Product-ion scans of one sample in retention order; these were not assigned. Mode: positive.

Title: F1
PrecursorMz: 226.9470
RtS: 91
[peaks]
95.013 <4> 95.085 <9> 112.109 <8> 121.091 <7> 123.081 <5> 129.105 <6>
138.054 <8> 140.144 <5> 144.078 <13> 153.100 <6> 155.082 <4> 157.082 <12>
158.964 <100> 181.109 <5> 186.126 <8> 187.148 <7> 199.129 <7>

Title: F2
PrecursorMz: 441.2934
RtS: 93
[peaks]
99.091 <4> 114.089 <5> 128.107 <7> 141.068 <5> 158.965 <13> 171.003 <14>
175.034 <23> 183.148 <5> 200.076 <5> 210.051 <5> 226.954 <6> 231.100 <5>
234.069 <4> 236.032 <56> 237.035 <6> 287.128 <4> 299.123 <4> 303.101 <10>
315.157 <10> 328.151 <6> 374.178 <6> 441.298 <100>

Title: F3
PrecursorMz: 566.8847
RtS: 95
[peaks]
156.003 <25> 157.008 <2> 158.964 <38> 164.921 <2> 175.035 <4> 177.985 <11>
178.987 <2> 223.991 <6> 226.952 <100> 227.078 <4> 227.955 <4> 236.032 <3>
245.971 <7> 249.062 <3> 288.071 <3> 291.979 <13> 294.939 <3> 313.962 <4>
356.999 <2> 362.926 <10> 430.908 <2> 435.177 <2>

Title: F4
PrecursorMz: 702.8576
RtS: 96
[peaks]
98.058 <8> 156.003 <28> 158.965 <29> 171.004 <7> 175.035 <22> 177.986 <18>
207.061 <8> 223.990 <16> 226.951 <100> 236.032 <18> 245.973 <15> 291.980 <36>
292.983 <9> 294.939 <10> 300.156 <8> 313.959 <12> 359.959 <7> 362.926 <25>
381.944 <12> 430.914 <9> 585.910 <7> 676.699 <20>

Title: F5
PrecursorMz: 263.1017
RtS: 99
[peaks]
97.968 <17> 100.074 <18> 103.053 <72> 104.057 <22> 107.051 <12> 108.051 <11>
114.066 <12> 120.079 <100> 131.048 <21> 134.027 <13> 146.061 <12> 149.061 <13>
156.082 <38> 182.078 <11> 187.119 <20> 191.086 <58> 192.095 <58> 193.097 <10>
216.112 <30> 217.114 <11> 220.088 <17> 261.132 <21>

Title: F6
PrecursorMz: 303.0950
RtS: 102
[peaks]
104.052 <6> 105.069 <9> 110.070 <6> 128.107 <33> 129.102 <21> 129.115 <9>
130.085 <36> 133.030 <9> 134.105 <7> 134.957 <9> 136.061 <100> 137.064 <30>
138.068 <10> 147.112 <29> 153.101 <7> 164.921 <8> 172.060 <8> 175.029 <7>
178.102 <6> 194.126 <7> 195.135 <6> 259.111 <6>

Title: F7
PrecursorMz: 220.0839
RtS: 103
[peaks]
107.048 <17> 107.070 <5> 114.047 <8> 115.054 <7> 118.065 <6> 120.080 <23>
130.063 <5> 133.076 <6> 138.015 <7> 144.080 <6> 146.082 <8> 148.076 <5>
154.064 <14> 156.024 <5> 165.070 <18> 171.090 <9> 182.002 <5> 189.070 <22>
190.077 <13> 191.085 <100> 192.090 <36> 193.098 <8>

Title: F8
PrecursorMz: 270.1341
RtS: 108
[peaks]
103.053 <2> 107.059 <11> 126.054 <5> 135.091 <28> 136.096 <1> 150.079 <1>
163.087 <100> 164.090 <11> 172.060 <4> 183.094 <1> 211.089 <2> 222.135 <1>
226.143 <1> 253.113 <2> 270.136 <3>

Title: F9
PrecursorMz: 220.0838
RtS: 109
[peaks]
95.048 <4> 103.053 <4> 107.049 <5> 115.051 <4> 120.081 <4> 132.080 <4>
133.037 <4> 133.074 <6> 134.095 <4> 134.955 <6> 136.076 <8> 146.085 <8>
147.092 <7> 162.052 <5> 165.071 <8> 189.070 <12> 190.077 <14> 191.086 <100>
192.091 <29> 193.097 <6> 202.079 <5> 202.102 <4>

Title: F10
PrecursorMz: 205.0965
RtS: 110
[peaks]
97.968 <22> 105.068 <23> 114.045 <24> 115.053 <29> 117.055 <21> 119.037 <21>
127.054 <45> 128.060 <21> 132.080 <18> 135.042 <21> 139.980 <19> 146.059 <24>
155.059 <98> 178.076 <44> 179.085 <19> 189.070 <51> 190.078 <81> 191.083 <27>
192.091 <23> 202.077 <100> 203.085 <72> 205.099 <79>

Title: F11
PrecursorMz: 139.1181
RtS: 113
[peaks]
95.045 <40> 95.064 <48> 98.059 <40> 105.047 <65> 106.075 <75> 109.075 <73>
114.046 <48> 118.944 <32> 119.030 <48> 120.030 <55> 120.045 <100> 121.043 <35>
122.097 <62> 136.074 <55>

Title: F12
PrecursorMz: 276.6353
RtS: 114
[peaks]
103.054 <2> 105.033 <5> 115.054 <6> 127.053 <3> 142.041 <4> 155.061 <3>
165.070 <2> 178.078 <3> 189.070 <2> 190.077 <6> 191.086 <58> 192.093 <87>
193.098 <2> 202.078 <21> 203.085 <27> 204.093 <11> 205.101 <13> 219.081 <9>
220.088 <100> 221.092 <2> 231.080 <5> 235.112 <6>

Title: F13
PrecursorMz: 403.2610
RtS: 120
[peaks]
97.075 <5> 98.083 <9> 99.091 <63> 100.074 <19> 100.093 <5> 124.087 <11>
125.070 <5> 128.106 <50> 141.113 <9> 142.097 <21> 153.102 <18> 156.102 <35>
170.129 <25> 195.123 <18> 227.139 <7> 325.223 <26> 326.227 <8> 367.245 <50>
368.246 <8> 385.256 <100> 386.256 <18> 403.266 <14>

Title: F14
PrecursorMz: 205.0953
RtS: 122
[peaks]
95.058 <18> 113.963 <14> 117.069 <10> 119.059 <10> 120.081 <10> 127.054 <48>
128.063 <32> 129.043 <12> 142.040 <16> 145.074 <9> 146.068 <14> 146.101 <11>
155.060 <44> 156.974 <13> 158.033 <10> 161.112 <11> 165.071 <15> 178.076 <41>
189.069 <38> 190.077 <26> 202.078 <74> 203.085 <100>

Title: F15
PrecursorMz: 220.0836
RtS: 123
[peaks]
99.081 <3> 103.054 <6> 104.055 <4> 115.054 <5> 120.080 <3> 129.067 <3>
130.068 <4> 133.077 <3> 134.956 <7> 136.076 <4> 147.093 <3> 153.016 <5>
154.087 <4> 165.070 <9> 171.107 <3> 189.070 <14> 190.077 <10> 191.086 <100>
192.093 <32> 193.095 <7> 202.077 <4> 203.085 <4>

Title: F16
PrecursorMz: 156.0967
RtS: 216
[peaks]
95.060 <38> 96.064 <26> 98.093 <18> 98.984 <24> 99.090 <15> 100.943 <25>
102.044 <18> 113.962 <22> 114.040 <17> 115.052 <22> 116.002 <15> 116.975 <100>
118.994 <17> 119.058 <15> 125.023 <21> 128.047 <17> 128.058 <16> 129.045 <16>
129.072 <15> 130.065 <15> 138.054 <15> 144.969 <16>

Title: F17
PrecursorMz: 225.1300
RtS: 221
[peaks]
97.074 <12> 97.968 <6> 103.053 <5> 105.044 <25> 105.069 <11> 107.049 <26>
114.102 <16> 118.924 <8> 120.080 <14> 121.086 <5> 122.096 <100> 123.099 <8>
124.038 <23> 125.071 <5> 128.069 <7> 134.956 <13> 147.091 <26> 164.118 <13>
181.144 <14> 183.092 <5> 190.096 <13> 192.091 <6>

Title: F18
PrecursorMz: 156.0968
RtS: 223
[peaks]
95.048 <24> 97.967 <12> 98.998 <16> 102.046 <12> 103.053 <100> 103.922 <11>
105.045 <20> 106.993 <19> 114.093 <18> 115.053 <29> 116.976 <12> 117.056 <19>
117.068 <13> 119.081 <16> 124.071 <15> 127.053 <21> 128.064 <15> 131.050 <36>
133.008 <12> 142.065 <22> 142.182 <14> 143.073 <31>

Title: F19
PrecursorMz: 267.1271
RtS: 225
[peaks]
97.075 <37> 97.968 <35> 105.070 <28> 107.048 <27> 110.070 <61> 112.037 <48>
112.086 <24> 120.081 <41> 123.092 <29> 128.107 <30> 148.101 <26> 151.086 <25>
152.057 <38> 163.085 <47> 177.100 <30> 188.151 <24> 191.084 <48> 192.092 <56>
193.097 <27> 196.095 <100> 205.133 <28> 221.091 <27>

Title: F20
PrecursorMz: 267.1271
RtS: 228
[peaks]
97.968 <15> 105.068 <25> 110.071 <100> 112.037 <22> 120.080 <30> 126.101 <20>
130.065 <28> 131.049 <15> 147.089 <17> 148.099 <16> 149.106 <16> 154.098 <14>
161.106 <19> 163.085 <25> 187.123 <15> 191.085 <33> 192.093 <28> 193.096 <14>
195.113 <14> 196.095 <91> 205.131 <20> 220.089 <19>

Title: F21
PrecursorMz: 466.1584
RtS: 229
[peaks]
99.090 <3> 100.075 <3> 104.052 <3> 107.048 <3> 110.061 <4> 111.043 <5>
128.070 <35> 128.106 <3> 129.103 <3> 146.061 <3> 146.081 <9> 152.069 <2>
156.101 <3> 170.081 <29> 171.086 <4> 188.092 <12> 189.093 <3> 233.074 <7>
279.080 <100> 280.082 <15> 281.079 <6> 466.165 <20>

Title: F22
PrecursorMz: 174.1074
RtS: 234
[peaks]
95.062 <12> 96.081 <10> 97.992 <13> 98.095 <100> 100.075 <8> 103.055 <19>
108.002 <12> 108.081 <8> 110.094 <18> 115.053 <26> 116.107 <12> 118.064 <15>
127.053 <13> 128.061 <32> 128.107 <65> 129.068 <54> 130.064 <16> 132.101 <38>
133.063 <21> 148.112 <10> 155.060 <16> 159.042 <10>

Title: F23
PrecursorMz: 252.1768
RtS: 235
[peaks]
111.091 <3> 114.091 <3> 121.075 <5> 128.106 <15> 132.102 <6> 135.091 <12>
136.063 <11> 136.097 <2> 149.071 <8> 149.107 <3> 150.078 <4> 151.086 <3>
163.087 <21> 164.094 <29> 165.102 <7> 165.139 <4> 177.102 <6> 191.118 <2>
193.134 <100> 194.137 <12> 207.161 <2> 235.155 <4>

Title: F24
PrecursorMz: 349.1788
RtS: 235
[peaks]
100.074 <4> 105.067 <3> 110.070 <4> 111.043 <3> 112.084 <3> 128.070 <14>
128.106 <65> 129.070 <3> 129.109 <8> 130.084 <2> 131.974 <2> 132.101 <22>
134.027 <3> 156.101 <5> 164.081 <5> 170.081 <4> 174.112 <16> 191.092 <4>
192.091 <2> 201.078 <3> 254.081 <2> 349.183 <100>

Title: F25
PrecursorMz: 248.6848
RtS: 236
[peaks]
111.090 <5> 120.080 <5> 121.075 <4> 123.092 <3> 128.106 <29> 132.101 <13>
135.091 <11> 136.062 <11> 136.096 <3> 149.070 <7> 150.079 <4> 153.113 <3>
163.086 <21> 164.094 <25> 165.101 <7> 165.139 <6> 177.102 <5> 189.139 <3>
193.134 <100> 194.136 <10> 207.161 <3> 235.155 <6>

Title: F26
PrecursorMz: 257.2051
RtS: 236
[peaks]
102.012 <7> 103.053 <7> 104.049 <17> 110.058 <10> 114.091 <100> 115.092 <12>
126.102 <7> 127.085 <7> 128.070 <17> 128.143 <12> 130.064 <22> 132.044 <17>
134.956 <16> 142.085 <27> 146.059 <10> 157.078 <7> 158.062 <10> 162.036 <8>
175.086 <8> 188.174 <8> 189.139 <8> 194.137 <16>

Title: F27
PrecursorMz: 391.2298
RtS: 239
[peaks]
102.054 <2> 108.080 <15> 110.095 <36> 111.098 <2> 112.111 <10> 120.080 <2>
124.040 <4> 126.054 <2> 128.106 <3> 129.102 <2> 136.076 <4> 149.023 <2>
152.070 <6> 158.060 <2> 179.154 <88> 180.158 <7> 205.134 <6> 223.144 <100>
224.147 <14> 303.253 <2> 347.244 <3> 391.234 <6>

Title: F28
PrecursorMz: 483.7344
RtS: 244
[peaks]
98.059 <49> 102.053 <30> 110.072 <36> 120.081 <25> 126.053 <30> 129.101 <28>
132.101 <30> 136.075 <66> 169.134 <26> 183.149 <92> 209.093 <27> 211.144 <88>
227.139 <49> 233.127 <32> 235.114 <29> 245.114 <97> 261.124 <33> 279.135 <100>
285.122 <28> 297.140 <23> 298.175 <36> 376.187 <94>

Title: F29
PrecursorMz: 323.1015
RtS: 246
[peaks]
104.051 <23> 107.048 <44> 110.059 <33> 116.015 <30> 120.081 <43> 128.072 <33>
129.068 <31> 130.008 <23> 130.064 <26> 131.049 <64> 133.030 <34> 134.026 <23>
138.065 <25> 152.948 <22> 158.061 <23> 173.068 <22> 175.085 <43> 191.083 <100>
205.097 <29> 219.077 <31> 234.022 <22> 261.158 <26>

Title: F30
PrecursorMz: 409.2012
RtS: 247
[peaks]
104.052 <10> 111.043 <8> 120.080 <12> 128.107 <8> 129.101 <9> 130.085 <7>
136.075 <7> 140.107 <7> 164.107 <15> 169.136 <7> 194.116 <9> 212.131 <9>
230.139 <28> 267.133 <17> 323.196 <30> 324.199 <9> 338.168 <78> 339.170 <12>
353.208 <10> 371.219 <10> 407.188 <20> 409.205 <100>

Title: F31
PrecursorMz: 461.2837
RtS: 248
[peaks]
99.090 <6> 104.052 <11> 107.048 <13> 128.106 <44> 136.061 <13> 148.074 <15>
156.101 <41> 177.102 <100> 178.106 <8> 189.102 <9> 212.058 <6> 218.130 <7>
219.110 <6> 227.139 <13> 231.114 <7> 248.139 <16> 385.165 <8> 403.234 <31>
404.237 <7> 432.263 <6> 445.258 <8> 461.287 <23>

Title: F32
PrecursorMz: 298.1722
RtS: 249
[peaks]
96.080 <8> 102.054 <6> 120.080 <39> 121.083 <7> 129.102 <12> 147.112 <6>
169.133 <6> 191.084 <6> 192.094 <7> 201.123 <12> 205.101 <7> 213.105 <8>
220.088 <14> 227.118 <11> 228.124 <8> 229.133 <22> 239.117 <14> 241.134 <28>
244.167 <11> 256.144 <100> 257.130 <15> 285.122 <11>

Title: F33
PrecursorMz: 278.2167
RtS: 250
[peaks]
100.075 <3> 114.091 <55> 115.093 <4> 120.080 <20> 131.128 <4> 142.087 <28>
185.165 <17> 188.176 <4> 190.077 <3> 191.085 <6> 192.093 <30> 193.098 <4>
203.085 <14> 204.092 <6> 205.101 <18> 213.163 <16> 220.088 <100> 221.092 <17>
230.197 <32> 231.201 <4> 235.112 <15> 263.107 <3>

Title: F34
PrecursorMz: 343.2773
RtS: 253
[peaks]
100.020 <6> 112.020 <7> 116.016 <54> 118.065 <5> 126.036 <10> 128.070 <8>
128.106 <100> 129.108 <7> 132.101 <86> 133.105 <5> 144.011 <18> 150.036 <10>
156.102 <14> 162.022 <14> 174.113 <28> 176.053 <7> 181.098 <7> 194.064 <9>
202.069 <8> 220.086 <5> 297.092 <5> 305.097 <8>

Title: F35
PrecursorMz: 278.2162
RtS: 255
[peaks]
100.075 <7> 114.091 <90> 115.094 <8> 120.080 <5> 131.129 <7> 142.086 <53>
172.145 <4> 185.165 <30> 188.176 <6> 191.085 <6> 192.093 <32> 193.097 <5>
203.085 <12> 204.092 <5> 205.101 <15> 213.163 <27> 214.166 <4> 220.088 <100>
221.092 <16> 230.197 <62> 231.200 <7> 235.112 <15>

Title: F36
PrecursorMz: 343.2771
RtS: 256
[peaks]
95.060 <17> 100.021 <13> 105.069 <13> 112.021 <18> 116.016 <100> 118.012 <20>
124.021 <11> 126.036 <16> 128.069 <15> 133.031 <19> 134.956 <19> 144.011 <31>
150.036 <14> 162.022 <32> 176.052 <20> 181.098 <25> 194.063 <16> 202.067 <30>
205.098 <12> 220.087 <26> 305.097 <16> 341.113 <11>

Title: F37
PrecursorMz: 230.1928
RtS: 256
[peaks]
98.975 <16> 100.038 <100> 101.023 <87> 105.067 <34> 110.072 <28> 112.086 <17>
118.063 <25> 120.081 <20> 122.019 <18> 125.026 <17> 125.069 <38> 129.068 <17>
130.065 <29> 141.066 <21> 143.036 <17> 143.064 <19> 168.103 <28> 173.043 <24>
181.096 <32> 202.076 <33> 203.084 <28> 220.090 <28>

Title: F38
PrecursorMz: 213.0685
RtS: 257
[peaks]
98.058 <17> 98.095 <4> 100.039 <4> 103.053 <4> 114.090 <22> 115.022 <5>
120.080 <10> 122.094 <5> 124.028 <4> 124.990 <5> 134.026 <8> 137.048 <6>
138.128 <5> 164.072 <38> 171.033 <9> 173.038 <11> 183.150 <9> 191.051 <11>
210.024 <16> 210.074 <5> 210.105 <4> 211.144 <100>

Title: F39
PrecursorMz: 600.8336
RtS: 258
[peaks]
133.060 <3> 199.144 <6> 227.139 <26> 228.142 <3> 298.176 <17> 299.181 <3>
369.213 <3> 421.744 <3> 457.263 <3> 479.259 <4> 561.325 <5> 561.822 <5>
570.330 <38> 570.831 <19> 571.335 <7> 571.836 <3> 583.814 <3> 592.325 <100>
592.827 <52> 593.328 <18> 593.829 <6> 600.838 <40>

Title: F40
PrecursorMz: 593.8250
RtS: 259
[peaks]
116.072 <30> 136.076 <36> 147.082 <28> 183.145 <31> 188.092 <38> 211.142 <36>
227.139 <46> 270.145 <52> 284.163 <36> 315.140 <28> 341.145 <41> 359.124 <29>
362.167 <39> 387.243 <83> 403.148 <46> 405.126 <28> 482.263 <30> 585.321 <100>
585.846 <51> 590.277 <37> 591.309 <33> 592.256 <39>

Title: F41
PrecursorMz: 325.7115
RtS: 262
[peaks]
98.060 <4> 101.106 <3> 104.052 <14> 116.070 <28> 120.080 <3> 126.102 <3>
129.102 <100> 130.104 <5> 146.062 <8> 147.112 <3> 150.057 <7> 169.133 <41>
170.137 <3> 183.148 <4> 197.128 <16> 211.144 <5> 226.155 <96> 227.158 <15>
243.162 <8> 244.166 <12> 269.174 <57> 270.176 <4>

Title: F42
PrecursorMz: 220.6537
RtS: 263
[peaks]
107.048 <11> 108.066 <7> 109.075 <6> 115.054 <5> 120.042 <6> 120.080 <6>
121.009 <6> 122.081 <6> 131.049 <9> 134.957 <17> 142.042 <5> 165.071 <6>
171.038 <6> 175.084 <7> 177.138 <13> 190.077 <5> 191.086 <100> 192.093 <71>
193.097 <16> 204.094 <8> 217.106 <5> 219.078 <5>

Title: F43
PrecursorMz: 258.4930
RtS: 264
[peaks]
112.086 <21> 115.086 <19> 126.102 <24> 130.065 <12> 146.060 <45> 148.076 <13>
154.097 <6> 158.060 <33> 162.055 <8> 175.087 <98> 176.090 <12> 186.055 <17>
188.151 <22> 204.066 <31> 221.092 <14> 221.160 <29> 222.159 <5> 239.186 <8>
243.163 <100> 243.831 <11> 253.166 <8> 256.213 <14>

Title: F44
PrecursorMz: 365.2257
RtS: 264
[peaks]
110.070 <5> 129.102 <12> 130.064 <4> 134.026 <100> 135.030 <4> 136.024 <5>
159.092 <5> 169.134 <6> 184.043 <9> 188.070 <12> 197.127 <4> 207.134 <4>
220.088 <9> 226.155 <8> 231.090 <4> 269.173 <17> 272.191 <28> 279.198 <7>
325.715 <8> 341.220 <6> 356.718 <7> 365.231 <71>

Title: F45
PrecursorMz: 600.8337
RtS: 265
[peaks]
129.101 <67> 155.081 <32> 157.097 <68> 183.113 <19> 187.144 <100> 197.128 <14>
201.124 <37> 211.144 <16> 215.139 <65> 247.129 <26> 254.149 <22> 256.165 <60>
339.201 <83> 348.177 <35> 353.218 <15> 357.213 <81> 358.218 <16> 372.239 <35>
442.054 <33> 452.286 <48> 453.291 <15> 470.296 <18>

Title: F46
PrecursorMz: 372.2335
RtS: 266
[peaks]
112.085 <2> 115.086 <1> 126.102 <3> 159.092 <5> 188.070 <6> 205.097 <2>
221.158 <1> 230.165 <3> 239.187 <1> 253.166 <1> 256.196 <2> 256.213 <2>
279.198 <29> 279.699 <8> 280.199 <2> 283.224 <1> 284.208 <2> 301.234 <1>
342.715 <2> 355.212 <1> 363.725 <2> 372.238 <100>

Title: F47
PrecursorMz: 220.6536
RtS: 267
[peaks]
100.020 <6> 102.057 <5> 103.055 <6> 104.052 <8> 109.073 <8> 111.042 <6>
115.054 <10> 120.079 <5> 126.100 <10> 128.060 <5> 129.067 <6> 133.034 <6>
134.956 <11> 137.106 <8> 160.036 <6> 172.097 <8> 177.138 <9> 178.948 <7>
179.153 <6> 191.086 <100> 191.108 <6> 192.092 <77>

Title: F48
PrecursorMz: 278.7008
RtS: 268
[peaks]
104.052 <2> 105.033 <2> 114.090 <2> 115.054 <2> 130.065 <1> 142.041 <2>
190.078 <4> 191.085 <5> 192.093 <32> 193.097 <4> 202.079 <3> 203.085 <14>
204.092 <4> 205.101 <16> 206.104 <3> 219.081 <2> 220.088 <100> 221.092 <15>
231.081 <3> 235.112 <16> 236.115 <2> 263.106 <3>

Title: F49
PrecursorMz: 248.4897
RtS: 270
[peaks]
97.075 <8> 112.086 <33> 114.102 <8> 115.086 <29> 118.064 <13> 126.102 <53>
130.065 <93> 131.068 <9> 132.080 <20> 142.065 <11> 144.080 <12> 146.059 <32>
159.092 <66> 170.060 <35> 188.070 <100> 189.073 <9> 205.097 <10> 214.152 <27>
225.171 <23> 233.159 <69> 239.150 <10> 242.197 <20>

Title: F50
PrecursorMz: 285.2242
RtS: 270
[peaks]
100.111 <58> 114.091 <37> 120.080 <77> 121.084 <10> 128.107 <11> 142.087 <13>
162.091 <13> 166.087 <33> 192.092 <58> 193.096 <40> 203.084 <14> 204.090 <21>
205.100 <13> 206.105 <21> 208.097 <11> 211.143 <7> 220.088 <95> 221.092 <100>
222.094 <10> 230.198 <20> 235.112 <9> 236.116 <15>

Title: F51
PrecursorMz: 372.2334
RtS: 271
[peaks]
112.086 <1> 115.085 <1> 126.102 <3> 159.092 <5> 188.071 <6> 205.097 <2>
214.150 <1> 223.157 <3> 225.171 <2> 239.151 <1> 242.197 <1> 256.195 <1>
269.208 <1> 270.193 <2> 279.198 <27> 279.699 <8> 280.200 <2> 287.219 <1>
342.714 <2> 355.212 <1> 363.724 <2> 372.238 <100>

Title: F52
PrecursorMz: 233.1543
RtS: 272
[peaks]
103.052 <24> 113.962 <23> 120.079 <32> 126.101 <28> 129.101 <54> 132.103 <41>
159.094 <42> 173.041 <48> 173.079 <20> 173.121 <25> 175.086 <21> 185.164 <20>
187.087 <54> 192.100 <32> 203.084 <22> 204.088 <22> 205.099 <22> 220.088 <100>
220.145 <23> 226.156 <21> 231.081 <32> 231.171 <49>

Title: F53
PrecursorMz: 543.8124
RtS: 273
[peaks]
187.107 <5> 199.145 <4> 215.138 <4> 227.139 <32> 244.129 <4> 279.198 <3>
298.177 <23> 360.190 <8> 372.237 <23> 372.738 <10> 400.246 <3> 422.240 <3>
504.303 <6> 513.309 <35> 513.813 <18> 514.312 <5> 535.303 <100> 535.806 <54>
536.307 <16> 536.806 <8> 541.227 <5> 543.818 <30>

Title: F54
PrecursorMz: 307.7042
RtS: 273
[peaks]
104.052 <29> 112.086 <56> 114.090 <100> 115.088 <29> 128.105 <60> 129.100 <44>
130.065 <63> 131.049 <72> 134.026 <43> 142.086 <91> 170.060 <38> 174.160 <29>
185.163 <26> 188.070 <62> 188.177 <35> 202.122 <39> 213.161 <45> 230.079 <67>
231.171 <76> 305.157 <43> 305.196 <30> 307.708 <62>

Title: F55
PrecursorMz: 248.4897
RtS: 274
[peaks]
112.086 <38> 115.086 <23> 118.064 <11> 130.065 <100> 131.069 <11> 132.080 <18>
140.082 <6> 142.065 <13> 144.080 <11> 146.059 <28> 157.108 <16> 159.092 <55>
160.095 <6> 170.060 <39> 174.135 <13> 183.149 <13> 188.070 <74> 189.074 <10>
214.151 <18> 225.171 <19> 233.159 <54> 242.198 <15>

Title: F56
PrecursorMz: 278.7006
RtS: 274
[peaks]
103.053 <2> 105.033 <2> 115.053 <2> 120.080 <26> 121.083 <2> 142.041 <1>
190.078 <3> 191.085 <5> 192.094 <32> 193.097 <6> 202.078 <3> 203.085 <15>
204.093 <5> 205.101 <18> 206.105 <2> 219.080 <2> 220.088 <100> 221.092 <15>
231.080 <3> 235.112 <15> 236.115 <3> 263.106 <3>

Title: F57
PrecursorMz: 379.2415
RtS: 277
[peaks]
112.086 <2> 115.086 <2> 126.102 <4> 159.092 <6> 188.071 <8> 205.097 <3>
221.158 <1> 230.165 <4> 239.186 <2> 253.166 <2> 256.213 <2> 263.203 <1>
283.224 <1> 284.208 <2> 286.206 <31> 286.707 <10> 287.208 <2> 301.234 <2>
349.721 <2> 362.219 <1> 370.732 <2> 379.245 <100>

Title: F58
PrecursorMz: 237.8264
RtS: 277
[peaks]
112.086 <42> 115.085 <20> 118.065 <9> 120.080 <28> 126.102 <12> 130.064 <44>
132.081 <25> 140.081 <8> 142.064 <15> 144.080 <7> 146.061 <24> 157.108 <28>
158.084 <18> 159.092 <100> 160.093 <7> 170.060 <11> 174.135 <14> 183.149 <11>
188.070 <46> 188.150 <13> 217.086 <13> 225.170 <16>

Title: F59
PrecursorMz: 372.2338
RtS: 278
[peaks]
112.086 <3> 130.065 <1> 157.108 <2> 159.091 <6> 183.149 <2> 188.071 <6>
205.097 <4> 214.145 <2> 220.088 <2> 223.157 <2> 225.171 <2> 253.165 <2>
270.193 <2> 271.187 <2> 279.198 <26> 279.699 <8> 286.206 <3> 342.714 <4>
343.215 <1> 363.724 <4> 364.227 <2> 372.237 <100>

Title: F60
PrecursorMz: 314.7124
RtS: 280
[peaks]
112.085 <13> 114.091 <26> 115.087 <17> 126.101 <26> 130.064 <22> 142.086 <27>
146.059 <14> 159.091 <15> 188.070 <78> 188.152 <12> 205.097 <31> 221.160 <11>
237.830 <25> 238.164 <9> 239.186 <13> 253.165 <16> 256.211 <9> 263.204 <19>
285.713 <12> 286.207 <18> 301.235 <12> 314.716 <100>

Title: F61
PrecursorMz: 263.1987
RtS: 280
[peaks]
101.022 <15> 112.086 <41> 115.086 <30> 120.080 <78> 126.101 <43> 130.064 <100>
131.048 <23> 146.060 <68> 151.038 <29> 159.092 <37> 170.060 <21> 188.070 <72>
188.150 <51> 192.093 <19> 202.085 <14> 220.088 <25> 221.159 <29> 237.831 <83>
238.165 <27> 239.186 <15> 253.167 <15> 256.213 <24>

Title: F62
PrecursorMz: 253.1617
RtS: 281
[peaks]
112.086 <34> 115.086 <29> 118.064 <11> 126.102 <43> 130.064 <92> 131.068 <9>
132.080 <21> 142.064 <11> 144.080 <11> 146.059 <34> 154.097 <11> 159.092 <65>
170.060 <36> 188.070 <100> 188.150 <40> 189.073 <12> 205.097 <11> 221.159 <28>
225.170 <11> 237.830 <57> 238.165 <24> 239.186 <14>

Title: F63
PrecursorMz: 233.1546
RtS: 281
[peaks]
112.086 <43> 115.053 <8> 115.086 <11> 118.064 <10> 120.079 <11> 130.065 <46>
132.080 <36> 140.081 <11> 142.065 <17> 144.080 <11> 146.060 <32> 157.066 <8>
157.108 <38> 159.091 <100> 170.059 <18> 174.135 <17> 183.149 <13> 188.071 <80>
191.116 <10> 217.088 <8> 220.088 <8> 225.170 <21>

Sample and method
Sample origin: Photorhabdus or Xenorhabdus
Instrument: impact
Preparation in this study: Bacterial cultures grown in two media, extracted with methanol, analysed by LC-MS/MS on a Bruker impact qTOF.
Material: bacterial culture extract
Extract: methanol
Method: Bruker impact qTOF LC-MS/MS
Project: PhotoXeno Thai screen
Tags: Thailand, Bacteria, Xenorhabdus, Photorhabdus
